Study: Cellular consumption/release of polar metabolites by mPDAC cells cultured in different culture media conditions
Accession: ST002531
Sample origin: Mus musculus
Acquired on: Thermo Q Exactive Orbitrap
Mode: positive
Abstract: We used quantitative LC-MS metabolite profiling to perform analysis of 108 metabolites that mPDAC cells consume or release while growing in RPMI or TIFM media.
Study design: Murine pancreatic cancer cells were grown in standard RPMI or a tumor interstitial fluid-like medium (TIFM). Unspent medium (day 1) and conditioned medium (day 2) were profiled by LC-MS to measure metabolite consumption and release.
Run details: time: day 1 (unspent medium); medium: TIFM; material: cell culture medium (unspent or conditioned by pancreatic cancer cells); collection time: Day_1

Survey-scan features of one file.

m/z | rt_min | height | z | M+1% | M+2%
350.417 | 8.48 | 3.6e5 | - | - | -
192.273 | 8.48 | 3.1e5 | - | - | -
168.776 | 8.48 | 3.0e5 | - | - | -
152.945 | 8.48 | 2.9e5 | - | - | -
287.218 | 8.48 | 2.7e5 | - | - | -
173.116 | 8.48 | 2.7e5 | - | - | -
301.951 | 8.48 | 2.6e5 | - | - | -
136.105 | 8.48 | 2.5e5 | - | - | -
320.608 | 8.48 | 2.5e5 | - | - | -
384.582 | 8.48 | 2.5e5 | - | - | -
149.337 | 8.48 | 2.4e5 | - | - | -
360.174 | 8.48 | 2.4e5 | - | - | -
98.836 | 8.48 | 2.4e5 | - | - | -
119.329 | 8.48 | 2.3e5 | - | - | -
92.483 | 8.48 | 2.2e5 | - | - | -
506.437 | 8.48 | 2.2e5 | - | - | -
86.420 | 8.48 | 2.0e5 | - | - | -
102.889 | 8.48 | 2.0e5 | - | - | -
75.486 | 8.48 | 2.0e5 | - | - | -
85.225 | 8.48 | 2.0e5 | - | - | -
94.785 | 8.48 | 1.9e5 | - | - | -
79.115 | 8.48 | 1.9e5 | - | - | -
74.852 | 8.48 | 1.8e5 | - | - | -
96.145 | 8.48 | 1.7e5 | - | - | -
91.725 | 8.48 | 1.6e5 | - | - | -
121.901 | 8.48 | 1.6e5 | - | - | -
111.505 | 8.48 | 1.4e5 | - | - | -
424.004 | 8.50 | 8.6e5 | - | - | -
159.496 | 8.50 | 8.4e5 | - | - | -
169.136 | 8.50 | 7.4e5 | - | - | -
637.974 | 8.50 | 5.9e5 | - | - | -
753.783 | 8.50 | 5.5e5 | - | - | -
271.362 | 8.50 | 3.6e5 | - | - | -
586.862 | 8.50 | 3.3e5 | - | - | -
294.448 | 8.50 | 3.0e5 | - | - | -
216.328 | 8.50 | 3.0e5 | - | - | -
384.157 | 8.50 | 2.7e5 | - | - | -
264.963 | 8.50 | 2.6e5 | - | - | -
312.401 | 8.50 | 2.6e5 | - | - | -
144.157 | 8.50 | 2.6e5 | - | - | -
294.443 | 8.50 | 2.5e5 | - | - | -
411.562 | 8.50 | 2.5e5 | - | - | -
279.102 | 8.50 | 2.4e5 | - | - | -
125.920 | 8.50 | 2.3e5 | - | - | -
136.106 | 8.50 | 2.2e5 | - | - | -
99.431 | 8.50 | 2.2e5 | - | - | -
130.864 | 8.50 | 2.2e5 | - | - | -
85.261 | 8.50 | 2.1e5 | - | - | -
98.832 | 8.50 | 2.1e5 | - | - | -
108.151 | 8.50 | 2.0e5 | - | - | -
109.809 | 8.50 | 1.9e5 | - | - | -
141.667 | 8.50 | 1.7e5 | - | - | -
71.804 | 8.50 | 1.7e5 | - | - | -
74.229 | 8.50 | 1.7e5 | - | - | -
81.207 | 8.50 | 1.5e5 | - | - | -
86.060 | 8.52 | 5.9e5 | - | - | -
148.097 | 8.52 | 4.3e5 | - | - | -
102.092 | 8.52 | 3.7e5 | - | - | -
159.436 | 8.52 | 3.5e5 | - | - | -
469.814 | 8.52 | 2.7e5 | - | - | -
233.114 | 8.52 | 2.7e5 | - | - | -
221.040 | 8.52 | 2.6e5 | - | - | -
133.073 | 8.52 | 2.5e5 | - | - | -
106.000 | 8.52 | 2.2e5 | - | - | -
104.427 | 8.52 | 2.1e5 | - | - | -
123.056 | 8.52 | 1.9e5 | - | - | -
74.225 | 8.52 | 1.9e5 | - | - | -
116.015 | 8.52 | 1.6e5 | - | - | -
355.369 | 8.54 | 4.9e5 | - | - | -
256.784 | 8.54 | 2.2e5 | - | - | -
244.119 | 8.54 | 1.8e5 | - | - | -
98.813 | 8.54 | 1.4e5 | - | - | -
152.048 | 8.56 | 3.5e5 | - | - | -
134.082 | 8.56 | 2.0e5 | - | - | -
162.168 | 8.58 | 4.2e5 | - | - | -
178.123 | 8.58 | 2.1e5 | - | - | -
240.176 | 8.58 | 2.1e5 | - | - | -
74.079 | 8.58 | 1.8e5 | - | - | -
223.158 | 8.60 | 4.7e5 | - | - | -
158.154 | 8.60 | 2.8e5 | - | - | -
158.093 | 8.60 | 1.9e5 | - | - | -
136.043 | 8.60 | 1.9e5 | - | - | -
391.285 | 8.60 | 1.7e5 | - | - | -
295.173 | 8.62 | 2.8e5 | - | - | -
180.116 | 8.64 | 4.7e5 | - | - | -
163.054 | 8.64 | 2.2e5 | - | - | -
277.200 | 8.64 | 2.2e5 | - | - | -
185.129 | 8.64 | 1.8e5 | - | - | -
159.494 | 8.64 | 1.8e5 | - | - | -
302.148 | 8.64 | 9.4e4 | - | - | -
306.182 | 8.64 | 9.0e4 | - | - | -
150.059 | 8.64 | 8.4e4 | - | - | -
140.082 | 8.64 | 6.3e4 | - | - | -
372.292 | 8.66 | 3.8e5 | - | - | -
176.092 | 8.66 | 1.5e5 | - | - | -
176.140 | 8.66 | 1.1e5 | - | - | -
336.327 | 8.66 | 1.0e5 | - | - | -
401.172 | 8.66 | 7.2e4 | - | - | -
193.053 | 8.68 | 7.9e5 | - | - | -
145.098 | 8.68 | 3.2e5 | - | - | -
